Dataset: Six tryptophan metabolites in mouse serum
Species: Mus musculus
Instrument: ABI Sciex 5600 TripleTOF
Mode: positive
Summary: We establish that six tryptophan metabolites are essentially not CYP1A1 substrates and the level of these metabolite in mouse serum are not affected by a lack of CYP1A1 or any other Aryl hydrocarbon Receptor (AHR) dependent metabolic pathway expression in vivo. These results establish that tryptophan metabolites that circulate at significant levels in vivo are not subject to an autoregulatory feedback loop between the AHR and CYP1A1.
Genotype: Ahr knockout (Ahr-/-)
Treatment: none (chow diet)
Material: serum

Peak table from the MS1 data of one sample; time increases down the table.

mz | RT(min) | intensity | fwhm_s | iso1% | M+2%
155.105 | 4.53 | 1.3e2 | 13 | - | -
249.185 | 4.53 | 1.1e2 | 85 | - | -
115.965 | 4.53 | 5.7e1 | 23 | - | -
218.970 | 4.58 | 4.5e2 | 18 | - | -
181.083 | 4.58 | 2.4e2 | 23 | - | -
384.311 | 4.58 | 1.8e2 | 21 | - | -
279.093 | 4.58 | 1.7e2 | 54 | - | -
310.979 | 4.58 | 1.6e2 | 13 | - | -
436.342 | 4.58 | 1.3e2 | 13 | - | -
287.161 | 4.62 | 6.4e2 | 8 | - | -
211.094 | 4.62 | 5.9e2 | 10 | - | -
153.091 | 4.62 | 3.1e2 | 10 | - | -
358.201 | 4.62 | 2.6e2 | 28 | - | -
269.954 | 4.62 | 2.0e2 | 13 | - | -
338.921 | 4.62 | 1.6e2 | 10 | - | -
253.979 | 4.62 | 1.5e2 | 13 | - | -
393.293 | 4.62 | 1.1e2 | 10 | - | -
161.096 | 4.62 | 1.1e2 | 153 | - | -
102.091 | 4.62 | 4.8e1 | 18 | - | -
62.866 | 4.66 | 9.3e1 | 52 | - | -
165.972 | 4.66 | 7.6e1 | 16 | - | -
77.998 | 4.66 | 5.4e1 | 21 | - | -
229.141 | 4.75 | 5.4e1 | 23 | - | -
307.585 | 4.75 | 5.3e1 | 21 | - | -
317.120 | 4.79 | 3.0e2 | 16 | - | -
164.920 | 4.79 | 1.4e2 | 23 | - | -
136.923 | 4.79 | 9.2e1 | 8 | - | -
195.912 | 4.79 | 8.5e1 | 18 | - | -
127.037 | 4.79 | 7.4e1 | 16 | - | -
275.890 | 4.79 | 7.4e1 | 16 | - | -
184.057 | 4.79 | 6.2e1 | 16 | - | -
59.049 | 4.79 | 5.3e1 | 13 | - | -
130.159 | 4.88 | 2.5e2 | 8 | - | -
167.070 | 4.88 | 1.8e2 | 31 | - | -
285.130 | 4.88 | 1.2e2 | 21 | - | -
131.966 | 4.88 | 4.3e1 | 23 | - | -
253.105 | 4.97 | 9.8e2 | 13 | - | -
213.110 | 4.97 | 5.6e2 | 10 | - | -
177.090 | 4.97 | 2.2e2 | 13 | - | -
137.095 | 4.97 | 1.4e2 | 34 | - | -
149.023 | 4.97 | 1.1e2 | 98 | - | -
245.077 | 4.97 | 4.6e1 | 13 | - | -
257.981 | 5.01 | 1.3e3 | 13 | 12 | -
134.060 | 5.01 | 7.1e2 | 13 | - | -
308.963 | 5.01 | 5.7e2 | 16 | 25 | -
132.044 | 5.01 | 5.0e2 | 16 | - | -
133.051 | 5.01 | 2.3e2 | 16 | - | -
195.100 | 5.01 | 2.2e2 | 18 | - | -
243.121 | 5.01 | 2.1e2 | 18 | - | -
175.035 | 5.01 | 1.9e2 | 10 | - | -
265.096 | 5.01 | 1.5e2 | 10 | - | -
425.174 | 5.01 | 1.3e2 | 16 | - | -
277.012 | 5.01 | 1.0e2 | 13 | - | -
251.963 | 5.01 | 9.2e1 | 10 | - | -
153.090 | 5.05 | 7.8e2 | 16 | - | -
232.977 | 5.05 | 4.8e2 | 18 | - | -
492.974 | 5.05 | 3.6e2 | 16 | - | -
292.991 | 5.05 | 2.5e2 | 13 | - | -
287.080 | 5.05 | 2.4e2 | 18 | - | -
377.930 | 5.05 | 2.3e2 | 21 | - | -
214.017 | 5.05 | 2.3e2 | 13 | - | -
263.139 | 5.05 | 2.1e2 | 18 | - | -
399.980 | 5.05 | 1.6e2 | 10 | - | -
205.094 | 5.05 | 1.6e2 | 26 | - | -
387.886 | 5.05 | 1.1e2 | 10 | - | -
284.940 | 5.05 | 1.1e2 | 23 | - | -
318.041 | 5.05 | 1.0e2 | 10 | - | -
177.053 | 5.05 | 9.7e1 | 10 | - | -
527.283 | 5.05 | 9.2e1 | 13 | - | -
194.018 | 5.05 | 7.9e1 | 13 | - | -
130.050 | 5.05 | 7.7e1 | 26 | - | -
159.113 | 5.05 | 7.6e1 | 23 | - | -
125.107 | 5.10 | 1.0e3 | 16 | - | -
217.107 | 5.14 | 8.9e2 | 10 | - | -
199.096 | 5.14 | 3.7e2 | 13 | - | -
335.167 | 5.14 | 1.9e2 | 16 | - | -
889.319 | 5.18 | 9.6e2 | 8 | 75 | -
900.814 | 5.18 | 4.6e2 | 8 | - | -
155.069 | 5.18 | 1.8e2 | 23 | - | -
515.283 | 5.22 | 3.1e2 | 21 | - | -
186.956 | 5.22 | 2.0e2 | 13 | - | -
117.934 | 5.22 | 2.0e2 | 236 | - | -
134.081 | 5.22 | 1.2e2 | 26 | - | -
251.090 | 5.22 | 8.4e1 | 13 | - | -
281.099 | 5.22 | 7.1e1 | 31 | - | -
223.095 | 5.22 | 6.4e1 | 34 | - | -
223.154 | 5.27 | 1.7e2 | 13 | - | -
68.993 | 5.27 | 1.6e2 | 254 | - | -
215.089 | 5.27 | 5.8e1 | 23 | - | -
411.163 | 5.31 | 1.1e3 | 10 | - | -
169.085 | 5.31 | 4.6e2 | 10 | - | -
123.080 | 5.31 | 2.7e2 | 8 | - | -
151.075 | 5.31 | 2.5e2 | 13 | - | -
119.086 | 5.31 | 2.0e2 | 16 | - | -
225.073 | 5.31 | 1.9e2 | 21 | - | -
185.080 | 5.31 | 1.6e2 | 28 | - | -
72.937 | 5.31 | 1.2e2 | 184 | - | -
145.929 | 5.31 | 9.5e1 | 34 | - | -
77.343 | 5.31 | 9.1e1 | 34 | - | -
239.088 | 5.35 | 1.2e3 | 10 | - | -
386.152 | 5.35 | 1.8e2 | 16 | - | -
371.103 | 5.35 | 1.6e2 | 21 | - | -
279.093 | 5.35 | 1.3e2 | 106 | - | -
185.115 | 5.35 | 1.1e2 | 111 | - | -
84.959 | 5.35 | 9.5e1 | 28 | - | -
371.316 | 5.35 | 9.3e1 | 18 | - | -
131.970 | 5.35 | 8.3e1 | 28 | - | -
215.014 | 5.35 | 8.1e1 | 16 | - | -
393.294 | 5.35 | 7.5e1 | 21 | - | -
485.273 | 5.40 | 5.4e2 | 18 | - | -
148.040 | 5.40 | 1.2e2 | 10 | - | -
299.045 | 5.44 | 8.3e2 | 10 | - | -
249.071 | 5.44 | 3.9e2 | 10 | - | -
311.122 | 5.44 | 3.3e2 | 8 | - | -
114.091 | 5.44 | 3.0e2 | 13 | - | -
361.240 | 5.44 | 1.9e2 | 16 | - | -
129.055 | 5.44 | 1.9e2 | 21 | - | -
139.076 | 5.44 | 1.8e2 | 13 | - | -
358.201 | 5.44 | 1.4e2 | 34 | - | -
765.414 | 5.44 | 1.2e2 | 26 | - | -
195.064 | 5.44 | 6.5e1 | 26 | - | -
297.190 | 5.48 | 7.6e2 | 10 | - | -
366.155 | 5.48 | 5.9e2 | 8 | - | -
127.075 | 5.48 | 1.9e2 | 10 | - | -
115.963 | 5.48 | 8.5e1 | 60 | - | -
182.961 | 5.48 | 6.9e1 | 67 | - | -
98.960 | 5.48 | 6.4e1 | 36 | - | -
183.102 | 5.53 | 6.1e2 | 10 | - | -
208.943 | 5.53 | 3.4e2 | 31 | - | -
137.096 | 5.53 | 2.5e2 | 13 | - | -
190.933 | 5.53 | 2.0e2 | 65 | - | -
128.950 | 5.53 | 1.5e2 | 60 | - | -
737.416 | 5.53 | 1.4e2 | 13 | - | -
143.958 | 5.53 | 1.4e2 | 36 | - | -
181.086 | 5.53 | 1.4e2 | 34 | - | -
71.929 | 5.53 | 1.0e2 | 83 | - | -
388.221 | 5.57 | 5.8e2 | 8 | - | -
311.172 | 5.57 | 2.3e2 | 18 | - | -
309.202 | 5.57 | 1.1e2 | 39 | - | -
133.927 | 5.57 | 8.6e1 | 80 | - | -
191.068 | 5.57 | 8.1e1 | 34 | - | -
53.845 | 5.57 | 7.1e1 | 31 | - | -
91.054 | 5.61 | 2.9e2 | 16 | - | -
287.146 | 5.66 | 2.4e2 | 13 | - | -
215.126 | 5.66 | 2.2e2 | 26 | - | -
172.097 | 5.66 | 7.8e1 | 23 | - | -
283.115 | 5.70 | 8.7e2 | 16 | - | -
392.287 | 5.70 | 1.3e2 | 52 | - | -
128.969 | 5.70 | 5.2e1 | 28 | - | -
151.075 | 5.74 | 1.2e3 | 8 | - | -
166.087 | 5.74 | 4.3e2 | 10 | - | -
336.129 | 5.74 | 1.2e2 | 31 | - | -
177.052 | 5.74 | 8.3e1 | 13 | - | -
312.238 | 5.79 | 6.4e2 | 10 | - | -
596.340 | 5.79 | 5.0e2 | 18 | - | -
267.179 | 5.79 | 3.0e2 | 16 | - | -
626.351 | 5.79 | 2.4e2 | 16 | - | -
55.010 | 5.79 | 1.8e2 | 10 | - | -
116.070 | 5.79 | 1.8e2 | 13 | - | -
349.189 | 5.79 | 1.5e2 | 21 | - | -
186.955 | 5.79 | 1.4e2 | 18 | - | -
223.095 | 5.79 | 1.3e2 | 16 | - | -
62.866 | 5.79 | 9.0e1 | 41 | - | -
60.044 | 5.83 | 1.1e2 | 83 | - | -
153.091 | 5.92 | 1.0e3 | 10 | - | -
303.142 | 5.92 | 5.3e2 | 16 | - | -
140.068 | 5.92 | 5.1e2 | 70 | - | -
749.421 | 5.92 | 2.1e2 | 21 | - | -
283.115 | 6.00 | 1.1e3 | 10 | - | -
526.191 | 6.00 | 5.1e2 | 8 | - | -
267.120 | 6.00 | 5.0e2 | 13 | - | -
733.822 | 6.00 | 4.9e2 | 10 | - | -
438.236 | 6.00 | 4.3e2 | 18 | - | -
329.155 | 6.00 | 2.5e2 | 18 | - | -
265.103 | 6.00 | 1.7e2 | 23 | - | -
433.902 | 6.00 | 1.7e2 | 10 | - | -
377.177 | 6.05 | 9.4e2 | 16 | - | -
878.489 | 6.05 | 2.0e2 | 16 | - | -
249.186 | 6.05 | 1.8e2 | 44 | - | -
341.093 | 6.05 | 1.6e2 | 26 | - | -
156.965 | 6.05 | 9.8e1 | 78 | - | -
225.110 | 6.09 | 8.5e2 | 10 | - | -
499.289 | 6.09 | 6.2e2 | 13 | - | -
167.106 | 6.09 | 2.5e2 | 13 | - | -
473.199 | 6.09 | 1.9e2 | 18 | - | -
213.111 | 6.13 | 9.7e2 | 21 | - | -
195.099 | 6.13 | 9.3e2 | 10 | - | -
276.181 | 6.13 | 7.8e2 | 13 | - | -
737.424 | 6.17 | 2.8e2 | 18 | - | -
191.068 | 6.17 | 2.2e2 | 10 | - | -
195.912 | 6.17 | 1.4e2 | 91 | - | -
241.104 | 6.22 | 7.1e2 | 10 | - | -
181.084 | 6.22 | 6.7e2 | 10 | - | -
391.284 | 6.22 | 6.2e2 | 88 | - | -
422.195 | 6.22 | 3.8e2 | 26 | - | -
259.151 | 6.22 | 3.7e2 | 13 | - | -
239.089 | 6.22 | 3.5e2 | 28 | - | -
860.481 | 6.22 | 2.9e2 | 10 | - | -
848.483 | 6.22 | 2.5e2 | 36 | - | -
284.118 | 6.22 | 1.2e2 | 21 | - | -
393.297 | 6.22 | 1.0e2 | 23 | - | -
164.920 | 6.22 | 6.8e1 | 31 | - | -
707.409 | 6.26 | 8.1e2 | 18 | - | -
307.082 | 6.26 | 5.1e2 | 16 | - | -
771.291 | 6.26 | 3.7e2 | 28 | - | -
833.252 | 6.26 | 2.5e2 | 21 | - | -
945.538 | 6.26 | 2.0e2 | 16 | - | -
199.096 | 6.26 | 1.6e2 | 31 | - | -
831.861 | 6.26 | 1.4e2 | 18 | - | -
182.961 | 6.26 | 1.2e2 | 28 | - | -
311.206 | 6.30 | 5.5e2 | 13 | - | -
146.060 | 6.30 | 4.3e2 | 26 | - | -
356.264 | 6.30 | 3.8e2 | 13 | - | -
412.209 | 6.35 | 1.1e3 | 10 | - | -
385.242 | 6.35 | 9.0e2 | 8 | - | -
347.167 | 6.35 | 6.1e2 | 13 | - | -
303.134 | 6.35 | 3.0e2 | 18 | - | -
215.127 | 6.35 | 2.9e2 | 10 | - | -
445.119 | 6.35 | 1.1e2 | 28 | - | -
421.203 | 6.39 | 7.6e2 | 13 | - | -
971.563 | 6.39 | 5.4e2 | 10 | - | -
771.794 | 6.39 | 3.6e2 | 18 | - | -
811.272 | 6.39 | 3.1e2 | 16 | - | -
243.121 | 6.39 | 2.9e2 | 23 | - | -
413.267 | 6.39 | 2.8e2 | 41 | - | -
194.117 | 6.39 | 1.4e2 | 57 | - | -
236.940 | 6.39 | 1.3e2 | 127 | - | -
822.259 | 6.39 | 1.2e2 | 16 | - | -
497.269 | 6.39 | 1.1e2 | 16 | - | -
133.927 | 6.39 | 9.5e1 | 26 | - | -
84.959 | 6.39 | 8.7e1 | 28 | - | -
185.115 | 6.43 | 2.4e2 | 10 | - | -
55.008 | 6.43 | 1.6e2 | 60 | - | -
469.075 | 6.48 | 9.1e2 | 8 | - | -
132.080 | 6.48 | 7.5e2 | 8 | - | -
610.356 | 6.48 | 6.7e2 | 16 | 41 | -
272.034 | 6.48 | 5.3e2 | 8 | - | -
143.070 | 6.48 | 2.1e2 | 23 | - | -
398.754 | 6.48 | 1.2e2 | 16 | - | -
183.100 | 6.52 | 3.8e2 | 21 | - | -
818.476 | 6.52 | 3.8e2 | 26 | 40 | -
232.986 | 6.52 | 3.2e2 | 21 | - | -
538.820 | 6.52 | 1.7e2 | 16 | - | -
930.542 | 6.52 | 1.5e2 | 13 | - | -
566.326 | 6.52 | 9.2e1 | 23 | - | -
115.963 | 6.52 | 9.2e1 | 41 | - | -
221.078 | 6.52 | 9.0e1 | 21 | - | -
159.962 | 6.52 | 8.7e1 | 36 | - | -
72.937 | 6.56 | 1.4e2 | 78 | - | -
114.970 | 6.56 | 1.3e2 | 28 | - | -
887.026 | 6.56 | 9.2e1 | 18 | - | -
77.342 | 6.56 | 8.3e1 | 18 | - | -
79.021 | 6.56 | 6.9e1 | 23 | - | -
130.065 | 6.61 | 7.0e2 | 21 | - | -
375.200 | 6.61 | 3.4e2 | 13 | - | -
594.859 | 6.61 | 1.5e2 | 21 | - | -
571.796 | 6.61 | 1.4e2 | 18 | - | -
561.816 | 6.61 | 1.1e2 | 13 | - | -
671.873 | 6.61 | 7.9e1 | 31 | - | -
360.213 | 6.65 | 3.5e2 | 10 | - | -
179.106 | 6.65 | 3.0e2 | 16 | - | -
223.094 | 6.65 | 1.6e2 | 34 | - | -
161.096 | 6.65 | 1.2e2 | 75 | - | -
236.165 | 6.69 | 5.7e2 | 16 | - | -
355.232 | 6.69 | 4.6e2 | 16 | - | -
372.260 | 6.69 | 3.8e2 | 16 | - | -
400.291 | 6.69 | 3.7e2 | 13 | - | -
608.346 | 6.69 | 2.3e2 | 16 | - | -
303.178 | 6.74 | 1.2e3 | 18 | 19 | -
929.546 | 6.74 | 3.8e2 | 23 | - | -
856.371 | 6.74 | 3.1e2 | 18 | - | -
476.267 | 6.74 | 2.3e2 | 13 | - | -
437.235 | 6.74 | 2.2e2 | 13 | - | -
281.198 | 6.74 | 2.1e2 | 18 | - | -
217.105 | 6.74 | 2.0e2 | 52 | - | -
682.862 | 6.74 | 1.9e2 | 13 | - | -
213.110 | 6.74 | 1.8e2 | 18 | - | -
391.193 | 6.78 | 8.0e2 | 16 | - | -
721.427 | 6.78 | 7.0e2 | 21 | - | -
460.290 | 6.78 | 4.0e2 | 16 | - | -
239.090 | 6.78 | 3.6e2 | 13 | - | -
532.303 | 6.78 | 3.3e2 | 16 | - | -
531.800 | 6.78 | 2.4e2 | 23 | - | -
317.158 | 6.78 | 2.2e2 | 18 | - | -
167.106 | 6.78 | 1.9e2 | 13 | - | -
649.890 | 6.78 | 1.7e2 | 13 | 121 | -
672.377 | 6.78 | 1.7e2 | 16 | - | -
126.961 | 6.78 | 1.6e2 | 23 | - | -
71.929 | 6.78 | 1.2e2 | 78 | - | -
960.559 | 6.78 | 1.1e2 | 23 | - | -
658.374 | 6.78 | 1.1e2 | 13 | - | -
308.091 | 6.78 | 8.8e1 | 31 | - | -
130.966 | 6.82 | 8.1e2 | 220 | - | -
241.143 | 6.82 | 5.4e2 | 16 | - | -
602.339 | 6.82 | 2.2e2 | 34 | - | -
620.884 | 6.82 | 1.9e2 | 31 | - | -
358.201 | 6.82 | 1.9e2 | 21 | - | -
664.879 | 6.82 | 1.8e2 | 21 | - | -
303.131 | 6.82 | 1.7e2 | 18 | - | -
650.870 | 6.82 | 1.7e2 | 28 | 70 | -
393.298 | 6.82 | 1.7e2 | 28 | - | -
269.138 | 6.82 | 1.6e2 | 21 | - | -
332.095 | 6.82 | 1.6e2 | 41 | - | -
355.108 | 6.82 | 1.4e2 | 28 | - | -
384.310 | 6.82 | 1.2e2 | 47 | - | -
124.086 | 6.82 | 1.1e2 | 83 | - | -
98.961 | 6.82 | 9.6e1 | 80 | - | -
832.495 | 6.87 | 4.5e2 | 23 | 51 | -
943.554 | 6.87 | 4.1e2 | 18 | - | -
509.823 | 6.87 | 2.8e2 | 10 | - | -
738.398 | 6.87 | 2.0e2 | 21 | - | -
149.023 | 6.87 | 1.6e2 | 83 | - | -
247.096 | 6.87 | 1.5e2 | 16 | - | -
565.353 | 6.91 | 3.9e2 | 16 | - | -
96.960 | 6.91 | 2.6e2 | 114 | - | -
663.880 | 6.91 | 2.0e2 | 21 | 88 | -
56.012 | 6.91 | 2.0e2 | 54 | - | -
705.926 | 6.91 | 2.0e2 | 10 | - | -
297.131 | 6.91 | 1.9e2 | 31 | - | -
588.344 | 6.91 | 1.8e2 | 21 | - | -
727.919 | 6.91 | 1.6e2 | 21 | - | -
143.959 | 6.91 | 1.5e2 | 47 | - | -
309.209 | 6.91 | 1.3e2 | 18 | - | -
60.044 | 6.91 | 1.2e2 | 83 | - | -
55.934 | 6.91 | 1.0e2 | 73 | - | -
153.091 | 6.95 | 3.7e2 | 18 | - | -
761.935 | 6.95 | 1.4e2 | 13 | - | -
587.334 | 6.99 | 2.3e2 | 26 | 107 | -
991.743 | 6.99 | 2.1e2 | 16 | - | -
193.083 | 6.99 | 1.8e2 | 23 | - | -
251.126 | 6.99 | 1.7e2 | 21 | - | -
416.287 | 7.04 | 6.9e2 | 16 | - | -
137.095 | 7.04 | 5.6e2 | 16 | - | -
399.258 | 7.04 | 5.3e2 | 10 | - | -
259.155 | 7.04 | 5.0e2 | 21 | - | -
444.316 | 7.04 | 3.8e2 | 13 | - | -
824.981 | 7.04 | 2.8e2 | 16 | - | -
209.078 | 7.04 | 2.8e2 | 16 | - | -
991.806 | 7.04 | 2.5e2 | 16 | - | -
245.078 | 7.04 | 2.5e2 | 16 | - | -
119.085 | 7.04 | 2.4e2 | 21 | - | -
933.520 | 7.04 | 2.2e2 | 13 | - | -
991.675 | 7.04 | 2.1e2 | 16 | - | -
572.360 | 7.04 | 2.0e2 | 28 | - | -
775.445 | 7.04 | 1.9e2 | 18 | - | -
881.664 | 7.04 | 1.8e2 | 18 | - | -
151.075 | 7.04 | 1.6e2 | 23 | - | -
817.471 | 7.04 | 1.5e2 | 18 | - | -
762.948 | 7.04 | 1.1e2 | 23 | - | -
311.149 | 7.08 | 4.8e2 | 21 | - | -
774.943 | 7.08 | 4.2e2 | 13 | - | -
538.810 | 7.08 | 4.1e2 | 16 | - | -
991.554 | 7.08 | 3.9e2 | 10 | - | -
719.412 | 7.08 | 3.7e2 | 28 | 50 | -
642.870 | 7.08 | 3.5e2 | 26 | 89 | -
481.263 | 7.08 | 2.4e2 | 13 | - | -
309.131 | 7.08 | 2.3e2 | 18 | - | -
706.424 | 7.08 | 2.2e2 | 16 | - | -
186.956 | 7.08 | 2.0e2 | 54 | - | -
128.951 | 7.08 | 2.0e2 | 36 | - | -
888.014 | 7.08 | 1.9e2 | 21 | - | -
123.081 | 7.08 | 1.7e2 | 13 | - | -
313.143 | 7.08 | 1.7e2 | 26 | - | -
544.670 | 7.08 | 1.4e2 | 13 | - | -
114.970 | 7.08 | 1.4e2 | 23 | - | -
895.018 | 7.08 | 1.2e2 | 18 | - | -
991.608 | 7.08 | 1.2e2 | 16 | - | -
145.930 | 7.08 | 1.1e2 | 44 | - | -
845.494 | 7.08 | 1.0e2 | 28 | - | -
156.965 | 7.08 | 9.5e1 | 23 | - | -
225.110 | 7.12 | 3.6e2 | 13 | - | -
335.125 | 7.12 | 3.6e2 | 52 | - | -
325.224 | 7.12 | 2.4e2 | 16 | - | -
124.965 | 7.12 | 2.3e2 | 85 | - | -
643.879 | 7.12 | 2.1e2 | 18 | - | -
887.011 | 7.12 | 1.6e2 | 21 | - | -
461.297 | 7.12 | 1.5e2 | 26 | - | -
783.442 | 7.12 | 1.4e2 | 28 | - | -
163.076 | 7.12 | 1.3e2 | 28 | - | -
370.279 | 7.12 | 1.3e2 | 13 | - | -
209.117 | 7.12 | 1.3e2 | 21 | - | -
236.938 | 7.12 | 1.2e2 | 21 | - | -
84.959 | 7.12 | 7.9e1 | 23 | - | -
158.961 | 7.17 | 1.1e3 | 365 | 10 | -
435.219 | 7.17 | 5.4e2 | 13 | - | -
943.563 | 7.17 | 5.3e2 | 16 | 35 | -
162.076 | 7.17 | 4.1e2 | 18 | - | -
657.874 | 7.17 | 2.7e2 | 13 | 117 | -
818.478 | 7.17 | 2.6e2 | 13 | - | -
839.486 | 7.17 | 2.3e2 | 18 | - | -
155.106 | 7.17 | 2.2e2 | 21 | - | -
516.828 | 7.17 | 2.0e2 | 16 | - | -
581.691 | 7.17 | 1.7e2 | 16 | - | -
483.777 | 7.17 | 1.4e2 | 10 | - | -
527.049 | 7.17 | 1.3e2 | 18 | - | -
116.071 | 7.17 | 1.1e2 | 60 | - | -
539.308 | 7.21 | 8.1e2 | 16 | 44 | -
335.022 | 7.21 | 8.0e2 | 16 | - | -
227.129 | 7.21 | 4.6e2 | 21 | - | -
698.407 | 7.21 | 3.8e2 | 18 | 121 | -
